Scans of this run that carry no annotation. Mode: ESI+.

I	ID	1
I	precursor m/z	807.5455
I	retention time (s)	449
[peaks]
95.049 ... 0.03
145.125 ... 0.03
207.099 ... 0.03
249.154 ... 0.03
275.200 ... 0.03
285.269 ... 0.03
289.189 ... 0.03
358.245 ... 0.03
385.263 ... 0.03
435.276 ... 0.04
526.994 ... 0.05
591.373 ... 0.03
683.186 ... 0.03
735.951 ... 0.03
766.984 ... 0.03
782.351 ... 0.03
795.499 ... 0.04
804.488 ... 0.04
805.487 ... 0.03
805.563 ... 0.04
805.935 ... 0.03
807.542 ... 1.00
END

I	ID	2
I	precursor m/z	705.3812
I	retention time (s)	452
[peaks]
140.907 ... 0.02
164.115 ... 0.03
233.076 ... 0.03
255.152 ... 0.03
259.120 ... 0.03
293.140 ... 0.03
342.883 ... 0.02
350.182 ... 0.03
381.305 ... 0.02
393.205 ... 0.03
428.853 ... 0.02
553.226 ... 0.02
585.430 ... 0.14
587.429 ... 0.03
615.387 ... 0.02
635.933 ... 0.03
643.441 ... 0.02
651.490 ... 0.04
696.463 ... 0.03
702.483 ... 0.03
703.476 ... 0.06
705.384 ... 1.00
END

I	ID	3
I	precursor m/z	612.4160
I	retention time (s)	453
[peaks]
87.042 ... 0.11
117.091 ... 0.11
133.085 ... 0.13
150.076 ... 0.11
174.081 ... 0.12
179.104 ... 0.13
235.140 ... 0.10
264.174 ... 0.12
283.262 ... 1.00
284.269 ... 0.39
317.168 ... 0.12
322.238 ... 0.12
387.230 ... 0.12
404.224 ... 0.15
503.341 ... 0.11
506.297 ... 0.14
510.403 ... 0.11
531.364 ... 0.11
577.219 ... 0.12
609.478 ... 0.14
610.467 ... 0.15
612.412 ... 0.71
END

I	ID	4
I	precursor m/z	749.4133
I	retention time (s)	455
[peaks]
111.110 ... 0.05
133.087 ... 0.05
177.112 ... 0.05
228.205 ... 0.05
233.174 ... 0.04
241.204 ... 0.05
282.689 ... 0.05
337.142 ... 0.04
353.247 ... 0.04
367.284 ... 0.04
381.303 ... 0.05
408.308 ... 0.08
581.333 ... 0.04
629.469 ... 0.17
630.450 ... 0.06
648.460 ... 0.04
704.311 ... 0.04
707.496 ... 0.04
746.521 ... 0.08
747.146 ... 0.06
747.506 ... 0.11
749.407 ... 1.00
END

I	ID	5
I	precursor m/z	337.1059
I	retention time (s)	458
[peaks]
111.120 ... 0.12
193.075 ... 0.04
272.810 ... 0.04
273.940 ... 0.07
303.241 ... 0.12
318.206 ... 0.12
318.811 ... 0.04
318.987 ... 0.16
321.178 ... 0.11
331.211 ... 0.46
335.179 ... 0.10
335.249 ... 0.28
337.108 ... 1.00
END

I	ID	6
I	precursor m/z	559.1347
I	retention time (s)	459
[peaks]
95.085 ... 0.07
157.127 ... 0.09
218.995 ... 0.07
233.115 ... 0.07
277.165 ... 0.11
287.014 ... 0.09
295.114 ... 0.11
311.276 ... 0.07
321.272 ... 0.09
373.060 ... 0.12
378.308 ... 0.08
389.251 ... 0.06
428.129 ... 0.08
429.280 ... 0.07
461.353 ... 0.11
483.343 ... 0.07
498.358 ... 0.07
499.269 ... 0.06
502.320 ... 0.06
556.407 ... 0.06
557.395 ... 0.20
559.135 ... 1.00
END

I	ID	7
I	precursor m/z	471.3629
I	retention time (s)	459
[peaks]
114.029 ... 0.11
121.100 ... 0.11
157.090 ... 0.09
163.114 ... 0.13
169.049 ... 0.14
245.070 ... 0.03
266.925 ... 0.10
289.295 ... 0.05
329.219 ... 0.12
333.200 ... 0.07
376.772 ... 0.07
381.370 ... 0.05
411.360 ... 0.10
414.124 ... 0.06
437.361 ... 0.03
437.952 ... 0.05
439.734 ... 0.10
455.346 ... 0.06
469.292 ... 0.06
469.339 ... 0.15
469.386 ... 0.15
471.364 ... 1.00
END

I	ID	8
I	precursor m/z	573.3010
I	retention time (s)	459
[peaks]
85.098 ... 0.25
89.064 ... 0.30
139.155 ... 0.25
165.090 ... 0.28
184.005 ... 0.20
236.053 ... 0.23
239.144 ... 0.27
254.139 ... 0.25
277.150 ... 0.28
287.182 ... 0.24
312.301 ... 0.26
313.298 ... 0.25
333.205 ... 0.31
398.385 ... 0.23
432.270 ... 0.21
493.412 ... 0.83
525.286 ... 0.23
535.486 ... 0.25
539.007 ... 0.36
555.441 ... 0.23
571.407 ... 0.27
573.302 ... 1.00
END

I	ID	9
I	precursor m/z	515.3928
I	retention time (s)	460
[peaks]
93.068 ... 0.06
165.124 ... 0.10
167.094 ... 0.06
237.910 ... 0.04
244.921 ... 0.05
256.262 ... 0.04
279.037 ... 0.04
322.252 ... 0.07
341.840 ... 0.04
347.213 ... 0.10
374.277 ... 0.05
384.195 ... 0.04
415.277 ... 0.06
446.928 ... 0.04
455.325 ... 0.05
474.491 ... 0.07
476.332 ... 0.07
479.234 ... 0.05
494.353 ... 0.04
513.355 ... 0.05
513.434 ... 0.08
515.391 ... 1.00
END

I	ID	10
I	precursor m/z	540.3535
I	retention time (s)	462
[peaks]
119.084 ... 0.12
154.054 ... 0.09
199.988 ... 0.09
219.124 ... 0.12
232.129 ... 0.10
235.205 ... 0.10
281.100 ... 0.11
311.304 ... 0.09
331.162 ... 0.09
395.478 ... 0.10
405.258 ... 0.15
425.312 ... 0.09
465.328 ... 0.09
504.774 ... 0.09
511.351 ... 0.10
518.330 ... 0.09
529.375 ... 0.12
530.365 ... 0.12
537.352 ... 0.30
538.341 ... 0.09
538.395 ... 0.09
540.354 ... 1.00
END

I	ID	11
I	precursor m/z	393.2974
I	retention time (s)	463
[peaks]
149.030 ... 0.04
222.112 ... 0.07
287.104 ... 0.06
295.229 ... 0.02
310.181 ... 0.06
327.233 ... 0.03
347.298 ... 0.01
357.230 ... 0.13
358.828 ... 0.06
372.882 ... 0.04
379.248 ... 0.02
391.220 ... 0.07
393.296 ... 1.00
END

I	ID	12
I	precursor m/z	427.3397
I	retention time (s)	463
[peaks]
89.058 ... 0.14
157.003 ... 0.12
191.192 ... 0.15
221.227 ... 0.08
227.106 ... 0.05
235.113 ... 0.13
299.227 ... 0.08
314.755 ... 0.06
323.378 ... 0.14
360.840 ... 0.06
427.344 ... 1.00
END

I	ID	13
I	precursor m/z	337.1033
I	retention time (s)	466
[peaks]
128.130 ... 0.18
255.085 ... 0.12
261.190 ... 0.13
321.215 ... 0.16
335.219 ... 0.19
337.106 ... 1.00
END

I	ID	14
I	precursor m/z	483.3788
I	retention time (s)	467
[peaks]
125.061 ... 0.06
135.116 ... 0.04
155.988 ... 0.06
170.989 ... 0.03
195.099 ... 0.08
227.132 ... 0.05
286.127 ... 0.06
350.278 ... 0.04
377.803 ... 0.05
385.259 ... 0.11
420.899 ... 0.02
421.012 ... 0.04
444.971 ... 0.01
463.155 ... 0.07
471.127 ... 0.02
471.715 ... 0.02
474.714 ... 0.03
480.300 ... 0.05
481.277 ... 0.08
481.368 ... 0.56
483.379 ... 1.00
END

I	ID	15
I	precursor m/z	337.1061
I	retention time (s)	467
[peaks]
111.116 ... 0.12
125.028 ... 0.12
235.045 ... 0.08
263.234 ... 0.06
325.277 ... 0.06
335.229 ... 0.07
335.264 ... 0.10
337.102 ... 1.00
END

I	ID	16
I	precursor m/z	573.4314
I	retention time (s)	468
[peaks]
109.104 ... 0.09
315.947 ... 0.08
319.179 ... 0.07
349.143 ... 0.06
373.234 ... 0.08
377.325 ... 0.06
393.302 ... 0.06
406.354 ... 0.09
423.350 ... 0.07
431.264 ... 0.07
440.734 ... 0.09
461.250 ... 0.10
506.806 ... 0.07
527.985 ... 0.09
531.185 ... 0.06
533.280 ... 0.08
538.007 ... 0.13
552.005 ... 0.09
570.416 ... 0.06
570.485 ... 0.09
571.394 ... 0.18
573.431 ... 1.00
END

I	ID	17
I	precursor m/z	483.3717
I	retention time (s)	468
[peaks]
96.088 ... 0.11
125.095 ... 0.12
127.148 ... 0.11
137.098 ... 0.10
183.104 ... 0.10
190.122 ... 0.10
196.142 ... 0.10
223.065 ... 0.11
224.010 ... 0.12
239.016 ... 0.08
310.227 ... 0.05
316.780 ... 0.09
331.071 ... 0.13
405.795 ... 0.07
445.390 ... 0.12
463.391 ... 0.09
478.372 ... 0.05
480.394 ... 0.06
481.295 ... 0.08
481.361 ... 1.00
481.580 ... 0.02
483.377 ... 0.82
END

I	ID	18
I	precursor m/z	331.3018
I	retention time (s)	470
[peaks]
99.066 ... 0.34
117.075 ... 0.35
121.069 ... 0.25
147.082 ... 0.24
180.914 ... 0.17
191.078 ... 0.21
197.981 ... 0.20
217.071 ... 0.26
276.872 ... 0.20
291.271 ... 0.16
310.863 ... 0.15
313.298 ... 0.15
317.265 ... 0.07
329.194 ... 0.13
331.303 ... 1.00
END

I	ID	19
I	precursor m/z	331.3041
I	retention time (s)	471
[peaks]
87.028 ... 0.20
133.081 ... 0.19
161.100 ... 0.15
311.222 ... 0.13
313.289 ... 0.13
329.161 ... 0.19
331.302 ... 1.00
END

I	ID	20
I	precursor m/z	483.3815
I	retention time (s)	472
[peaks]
129.019 ... 0.32
129.090 ... 0.37
131.088 ... 0.35
154.890 ... 0.24
177.130 ... 0.25
183.121 ... 0.29
197.222 ... 0.29
217.141 ... 0.23
229.137 ... 0.26
279.222 ... 0.25
323.333 ... 0.20
350.287 ... 0.29
389.271 ... 0.21
397.353 ... 0.31
410.862 ... 0.21
437.844 ... 0.30
439.851 ... 0.27
450.058 ... 0.32
463.407 ... 0.21
480.445 ... 0.20
481.253 ... 0.48
481.359 ... 1.00
END

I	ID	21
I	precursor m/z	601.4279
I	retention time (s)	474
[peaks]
177.033 ... 0.05
208.105 ... 0.06
227.169 ... 0.07
249.221 ... 0.06
297.274 ... 0.06
331.177 ... 0.07
379.333 ... 0.06
381.370 ... 0.07
412.258 ... 0.06
439.342 ... 0.07
439.388 ... 0.07
472.571 ... 0.08
481.388 ... 0.28
482.390 ... 0.22
510.161 ... 0.07
524.077 ... 0.06
580.060 ... 0.06
584.375 ... 0.06
599.321 ... 0.10
599.433 ... 0.06
599.627 ... 0.06
601.433 ... 1.00
END

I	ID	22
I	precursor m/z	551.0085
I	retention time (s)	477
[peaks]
117.957 ... 0.36
126.976 ... 0.45
229.192 ... 0.53
229.926 ... 0.59
259.934 ... 0.36
321.926 ... 0.39
330.860 ... 0.38
338.878 ... 0.43
369.143 ... 0.54
371.105 ... 0.40
416.791 ... 0.39
454.947 ... 0.46
481.492 ... 0.52
482.166 ... 0.51
504.329 ... 0.41
528.008 ... 0.75
528.997 ... 0.45
530.109 ... 0.47
534.153 ... 0.51
536.994 ... 0.47
537.513 ... 0.62
549.393 ... 1.00
END

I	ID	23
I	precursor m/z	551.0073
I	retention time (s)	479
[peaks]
95.053 ... 0.36
111.114 ... 0.34
117.963 ... 0.59
121.098 ... 0.42
133.977 ... 0.28
149.095 ... 0.32
200.135 ... 0.34
284.156 ... 0.32
287.010 ... 0.34
319.933 ... 0.29
321.929 ... 0.24
401.335 ... 0.24
407.984 ... 0.28
411.356 ... 0.31
412.342 ... 0.36
461.389 ... 0.32
491.346 ... 0.36
509.988 ... 0.39
537.002 ... 1.00
537.989 ... 0.43
548.355 ... 0.42
549.368 ... 1.00
END

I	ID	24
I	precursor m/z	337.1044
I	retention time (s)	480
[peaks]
173.128 ... 0.17
185.099 ... 0.17
215.149 ... 0.17
320.165 ... 0.22
337.102 ... 1.00
END

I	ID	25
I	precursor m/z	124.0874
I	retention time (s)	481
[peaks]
123.091 ... 0.13
124.041 ... 0.04
124.087 ... 1.00
END

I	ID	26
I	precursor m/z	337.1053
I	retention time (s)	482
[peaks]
115.095 ... 0.12
208.071 ... 0.12
263.235 ... 0.07
276.874 ... 0.07
321.312 ... 0.05
335.271 ... 0.05
337.103 ... 1.00
END

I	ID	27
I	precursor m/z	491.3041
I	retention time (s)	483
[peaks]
209.078 ... 0.11
279.205 ... 0.06
351.268 ... 0.06
353.298 ... 0.11
389.224 ... 0.10
391.361 ... 0.07
393.402 ... 0.08
394.393 ... 0.07
395.304 ... 0.09
411.341 ... 1.00
412.345 ... 0.37
413.333 ... 0.06
420.749 ... 0.09
447.340 ... 0.07
451.330 ... 0.06
452.344 ... 0.06
453.352 ... 0.12
453.760 ... 0.10
457.831 ... 0.07
488.343 ... 0.05
489.294 ... 0.06
489.342 ... 0.07
END

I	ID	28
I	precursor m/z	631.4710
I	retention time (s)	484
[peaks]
99.042 ... 0.06
155.181 ... 0.05
177.127 ... 0.04
196.144 ... 0.04
200.134 ... 0.04
233.178 ... 0.05
267.194 ... 0.05
283.280 ... 0.07
287.213 ... 0.06
397.298 ... 0.05
407.349 ... 0.04
441.372 ... 0.09
441.935 ... 0.08
466.391 ... 0.05
490.174 ... 0.04
493.392 ... 0.05
514.352 ... 0.06
522.863 ... 0.05
627.632 ... 0.06
629.079 ... 0.05
629.253 ... 0.06
631.478 ... 1.00
END

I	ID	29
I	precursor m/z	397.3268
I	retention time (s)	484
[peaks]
210.938 ... 0.20
235.058 ... 0.17
239.188 ... 0.11
310.225 ... 0.15
368.844 ... 0.06
378.823 ... 0.17
378.998 ... 0.12
395.231 ... 0.09
395.306 ... 0.48
397.330 ... 1.00
END

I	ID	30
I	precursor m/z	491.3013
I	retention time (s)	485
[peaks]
125.130 ... 0.06
184.068 ... 0.09
222.909 ... 0.06
255.174 ... 0.08
304.083 ... 0.05
307.292 ... 0.05
338.863 ... 0.03
381.330 ... 0.09
382.198 ... 0.10
392.187 ... 0.07
393.330 ... 0.30
394.341 ... 0.07
411.343 ... 1.00
412.181 ... 0.07
412.350 ... 0.26
413.353 ... 0.12
445.320 ... 0.06
451.311 ... 0.06
455.367 ... 0.10
476.335 ... 0.10
488.434 ... 0.10
489.315 ... 0.09
END

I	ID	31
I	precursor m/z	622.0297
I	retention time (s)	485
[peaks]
117.089 ... 0.24
177.121 ... 0.34
197.083 ... 0.24
222.085 ... 0.23
227.927 ... 0.25
235.130 ... 0.29
253.170 ... 0.22
274.933 ... 0.36
291.153 ... 0.27
332.938 ... 0.24
337.172 ... 0.22
337.944 ... 0.25
347.184 ... 0.32
381.127 ... 0.33
464.734 ... 0.27
466.279 ... 0.36
477.989 ... 0.25
494.341 ... 0.24
541.012 ... 0.22
543.452 ... 0.26
603.303 ... 0.24
622.031 ... 1.00
END

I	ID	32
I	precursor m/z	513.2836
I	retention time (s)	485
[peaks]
175.991 ... 0.08
200.917 ... 0.06
217.079 ... 0.07
227.241 ... 0.10
237.155 ... 0.07
242.848 ... 0.05
271.204 ... 0.09
351.833 ... 0.05
393.342 ... 0.11
394.354 ... 0.08
434.222 ... 0.07
434.352 ... 0.05
471.768 ... 0.11
471.975 ... 0.06
475.815 ... 0.07
478.240 ... 0.07
493.431 ... 0.07
494.392 ... 0.08
505.335 ... 0.05
510.389 ... 0.12
511.395 ... 0.56
513.286 ... 1.00
END

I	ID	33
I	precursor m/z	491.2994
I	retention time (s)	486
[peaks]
109.065 ... 0.08
127.110 ... 0.09
200.175 ... 0.07
201.125 ... 0.06
244.795 ... 0.06
251.057 ... 0.06
283.270 ... 0.08
308.920 ... 0.11
320.871 ... 0.08
321.093 ... 0.09
363.339 ... 0.08
387.279 ... 0.06
411.346 ... 1.00
411.452 ... 0.07
412.348 ... 0.36
413.329 ... 0.08
447.351 ... 0.08
489.067 ... 0.10
489.321 ... 0.09
489.359 ... 0.12
489.416 ... 0.08
491.294 ... 0.26
END

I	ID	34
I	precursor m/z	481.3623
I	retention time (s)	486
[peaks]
121.098 ... 0.04
123.082 ... 0.07
195.177 ... 0.12
223.046 ... 0.11
233.151 ... 0.11
234.228 ... 0.15
239.243 ... 0.12
276.791 ... 0.15
321.128 ... 0.03
340.286 ... 0.09
351.290 ... 0.08
358.340 ... 0.09
360.927 ... 0.07
398.334 ... 0.08
436.845 ... 0.05
463.343 ... 0.09
464.375 ... 0.07
466.370 ... 0.14
481.361 ... 1.00
END

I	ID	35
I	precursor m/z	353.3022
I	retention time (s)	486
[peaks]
95.019 ... 0.04
117.072 ... 0.05
151.112 ... 0.05
175.983 ... 0.03
235.174 ... 0.03
240.915 ... 0.02
311.873 ... 0.04
331.302 ... 0.10
332.314 ... 0.02
335.048 ... 0.03
350.318 ... 0.02
351.289 ... 0.17
353.300 ... 1.00
END

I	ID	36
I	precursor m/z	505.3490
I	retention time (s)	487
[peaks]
167.068 ... 0.11
184.891 ... 0.13
185.043 ... 0.08
197.115 ... 0.08
245.065 ... 0.02
249.125 ... 0.12
253.071 ... 0.10
254.265 ... 0.08
300.804 ... 0.06
311.300 ... 0.07
338.270 ... 0.05
393.161 ... 0.05
447.144 ... 0.09
447.716 ... 0.07
452.375 ... 0.11
453.368 ... 0.08
502.333 ... 0.08
503.338 ... 0.02
503.384 ... 0.06
503.777 ... 0.19
505.352 ... 1.00
END

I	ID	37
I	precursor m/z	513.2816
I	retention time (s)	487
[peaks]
111.081 ... 0.09
133.059 ... 0.11
142.940 ... 0.13
181.081 ... 0.09
217.121 ... 0.05
225.785 ... 0.20
231.129 ... 0.11
283.277 ... 0.09
297.216 ... 0.09
298.226 ... 0.10
393.326 ... 0.21
394.334 ... 0.07
398.276 ... 0.15
400.817 ... 0.06
409.145 ... 0.10
451.353 ... 0.06
474.822 ... 0.10
482.269 ... 0.09
494.962 ... 0.08
511.302 ... 0.06
511.371 ... 0.13
513.288 ... 1.00
END

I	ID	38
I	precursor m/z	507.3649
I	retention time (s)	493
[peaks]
81.041 ... 0.04
155.081 ... 0.10
235.127 ... 0.08
240.196 ... 0.08
273.204 ... 0.07
274.785 ... 0.09
305.132 ... 0.12
311.296 ... 0.13
314.278 ... 0.06
342.791 ... 0.06
378.269 ... 0.09
387.146 ... 0.04
408.788 ... 0.09
504.352 ... 0.16
505.349 ... 0.11
507.368 ... 1.00
END

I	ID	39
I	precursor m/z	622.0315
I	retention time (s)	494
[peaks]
117.097 ... 0.15
175.132 ... 0.16
243.080 ... 0.10
309.174 ... 0.10
313.200 ... 0.13
331.957 ... 0.11
335.135 ... 0.14
351.968 ... 0.10
356.958 ... 0.11
371.240 ... 0.13
414.351 ... 0.12
419.350 ... 0.16
436.341 ... 0.14
446.701 ... 0.11
462.006 ... 0.12
478.010 ... 0.10
540.016 ... 0.19
559.819 ... 0.10
604.882 ... 0.14
619.470 ... 0.17
620.411 ... 0.41
622.027 ... 1.00
END

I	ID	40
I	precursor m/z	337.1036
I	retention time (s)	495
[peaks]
96.087 ... 0.19
121.104 ... 0.18
124.122 ... 0.16
149.129 ... 0.16
184.892 ... 0.13
247.042 ... 0.10
247.863 ... 0.17
289.205 ... 0.07
318.186 ... 0.10
319.372 ... 0.03
337.102 ... 1.00
END

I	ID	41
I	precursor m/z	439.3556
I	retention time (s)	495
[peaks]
96.092 ... 0.12
151.113 ... 0.15
158.966 ... 0.17
162.903 ... 0.10
173.124 ... 0.23
199.156 ... 0.11
203.806 ... 0.10
207.179 ... 0.13
229.028 ... 0.07
229.168 ... 0.03
247.162 ... 0.09
261.225 ... 0.15
277.890 ... 0.09
301.202 ... 0.02
302.937 ... 0.09
363.271 ... 0.08
380.672 ... 0.05
390.723 ... 0.10
410.753 ... 0.03
421.830 ... 0.09
425.305 ... 0.08
439.358 ... 1.00
END

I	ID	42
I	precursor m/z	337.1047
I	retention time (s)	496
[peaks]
90.978 ... 0.07
151.099 ... 0.05
190.900 ... 0.04
199.038 ... 0.05
236.205 ... 0.03
258.865 ... 0.03
300.799 ... 0.03
320.897 ... 0.03
328.943 ... 0.03
329.877 ... 0.05
335.128 ... 0.04
335.153 ... 0.05
335.284 ... 0.12
337.105 ... 1.00
END

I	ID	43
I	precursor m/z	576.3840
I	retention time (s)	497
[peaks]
101.059 ... 0.08
114.090 ... 0.13
232.128 ... 0.13
242.872 ... 0.08
248.129 ... 0.08
273.192 ... 0.16
293.135 ... 0.09
313.276 ... 0.07
318.865 ... 0.08
319.188 ... 0.08
333.203 ... 0.07
347.158 ... 0.14
370.301 ... 0.07
386.373 ... 0.09
421.040 ... 0.10
437.388 ... 0.09
491.439 ... 0.07
538.884 ... 0.08
573.435 ... 0.07
573.931 ... 0.12
574.404 ... 0.16
576.386 ... 1.00
END

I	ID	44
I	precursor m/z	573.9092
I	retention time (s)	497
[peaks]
123.080 ... 0.81
133.085 ... 0.91
188.103 ... 0.73
221.042 ... 0.75
221.137 ... 0.84
243.148 ... 0.59
251.080 ... 1.00
253.118 ... 1.00
258.171 ... 0.69
285.258 ... 0.83
295.778 ... 0.69
377.214 ... 0.90
460.876 ... 0.90
465.269 ... 0.60
528.124 ... 0.61
536.991 ... 0.92
540.993 ... 0.65
553.382 ... 0.69
555.002 ... 0.76
557.800 ... 0.65
565.377 ... 0.65
571.410 ... 0.74
END

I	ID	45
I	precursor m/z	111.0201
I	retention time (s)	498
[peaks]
97.951 ... 0.43
109.016 ... 1.00
END

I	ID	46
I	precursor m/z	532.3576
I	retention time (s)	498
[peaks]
135.091 ... 0.10
180.871 ... 0.17
183.208 ... 0.12
210.114 ... 0.16
261.168 ... 0.18
342.343 ... 0.11
395.231 ... 0.23
395.724 ... 0.11
425.350 ... 0.12
444.318 ... 0.17
450.409 ... 0.11
455.372 ... 0.56
479.249 ... 0.11
482.262 ... 0.15
484.937 ... 0.14
495.382 ... 0.11
502.719 ... 0.11
521.361 ... 0.22
522.369 ... 0.16
525.288 ... 0.22
529.870 ... 0.14
532.358 ... 1.00
END

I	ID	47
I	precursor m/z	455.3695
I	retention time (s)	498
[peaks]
198.176 ... 0.05
208.926 ... 0.09
236.253 ... 0.06
275.234 ... 0.06
284.812 ... 0.04
286.905 ... 0.07
286.996 ... 0.05
413.254 ... 0.06
435.734 ... 0.03
436.421 ... 0.07
437.339 ... 0.05
438.952 ... 0.05
451.462 ... 0.02
455.371 ... 1.00
END

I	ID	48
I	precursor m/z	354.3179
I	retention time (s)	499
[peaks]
260.027 ... 0.20
289.053 ... 0.20
314.298 ... 0.30
331.300 ... 0.48
332.306 ... 0.24
332.693 ... 0.05
349.303 ... 0.20
349.333 ... 0.17
354.314 ... 1.00
END

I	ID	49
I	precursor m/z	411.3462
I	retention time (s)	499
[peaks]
95.086 ... 0.04
109.061 ... 0.03
151.046 ... 0.02
205.109 ... 0.04
239.237 ... 0.02
269.866 ... 0.02
298.871 ... 0.02
395.217 ... 0.02
406.760 ... 0.02
409.331 ... 0.08
409.377 ... 0.04
411.343 ... 1.00
END

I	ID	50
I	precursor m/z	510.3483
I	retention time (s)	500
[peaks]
89.061 ... 0.31
177.110 ... 0.23
217.105 ... 0.16
257.154 ... 0.16
336.803 ... 0.12
364.355 ... 0.19
366.143 ... 0.24
378.087 ... 0.27
415.809 ... 0.18
421.246 ... 0.16
510.352 ... 1.00
END

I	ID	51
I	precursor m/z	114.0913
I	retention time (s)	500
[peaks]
114.069 ... 0.31
114.092 ... 1.00
END

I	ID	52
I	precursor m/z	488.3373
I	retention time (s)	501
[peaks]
100.115 ... 0.15
101.073 ... 0.72
159.974 ... 0.19
211.827 ... 0.05
212.132 ... 0.16
222.142 ... 0.16
252.132 ... 0.16
335.190 ... 0.03
444.877 ... 0.05
455.327 ... 0.20
471.371 ... 0.14
477.334 ... 0.16
486.462 ... 0.24
488.330 ... 1.00
END

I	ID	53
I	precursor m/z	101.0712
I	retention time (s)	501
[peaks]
101.071 ... 1.00
101.121 ... 0.10
END

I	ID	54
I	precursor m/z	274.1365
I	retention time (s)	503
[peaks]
135.967 ... 0.33
163.150 ... 0.65
196.977 ... 0.62
215.044 ... 0.12
216.980 ... 0.29
219.993 ... 0.33
232.070 ... 0.47
238.006 ... 1.00
272.258 ... 0.38
END

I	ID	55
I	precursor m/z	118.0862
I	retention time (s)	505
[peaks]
90.505 ... 0.23
118.085 ... 1.00
END

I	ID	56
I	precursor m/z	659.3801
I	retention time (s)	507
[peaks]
117.098 ... 0.15
175.142 ... 0.13
177.110 ... 0.12
178.120 ... 0.12
228.132 ... 0.10
323.112 ... 0.11
371.239 ... 0.10
387.205 ... 0.16
391.752 ... 0.15
497.387 ... 0.10
527.951 ... 0.14
536.811 ... 0.11
539.430 ... 0.48
540.418 ... 0.15
552.878 ... 0.21
555.365 ... 0.10
586.583 ... 0.22
597.041 ... 0.15
597.454 ... 0.13
657.461 ... 0.21
657.506 ... 0.16
659.373 ... 1.00
END

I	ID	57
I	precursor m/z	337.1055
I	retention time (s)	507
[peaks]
83.022 ... 0.09
233.232 ... 0.10
290.125 ... 0.10
321.320 ... 0.09
337.106 ... 1.00
END

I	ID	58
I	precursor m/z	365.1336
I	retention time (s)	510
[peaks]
226.948 ... 1.00
302.791 ... 0.20
302.887 ... 0.73
305.092 ... 0.60
307.216 ... 0.73
322.897 ... 0.61
END

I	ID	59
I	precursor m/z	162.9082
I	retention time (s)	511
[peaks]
162.069 ... 0.51
162.096 ... 0.39
162.911 ... 0.34
163.095 ... 1.00
END

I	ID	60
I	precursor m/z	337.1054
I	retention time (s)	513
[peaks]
153.128 ... 0.02
169.196 ... 0.09
170.187 ... 0.08
208.858 ... 0.05
212.195 ... 0.04
253.878 ... 0.05
255.139 ... 0.07
268.261 ... 0.07
321.228 ... 0.06
322.140 ... 0.05
335.117 ... 0.07
335.208 ... 0.07
335.229 ... 0.06
337.105 ... 1.00
END

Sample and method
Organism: Homo sapiens
Acquired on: maXis
Extract: ethanol-water 1:1
Method: C18 reverse phase, ESI positive, maXis
Material: facial skin swab
Clinical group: healthy
Study: Shiseido skin samples
Keywords: skin, beauty products
Repository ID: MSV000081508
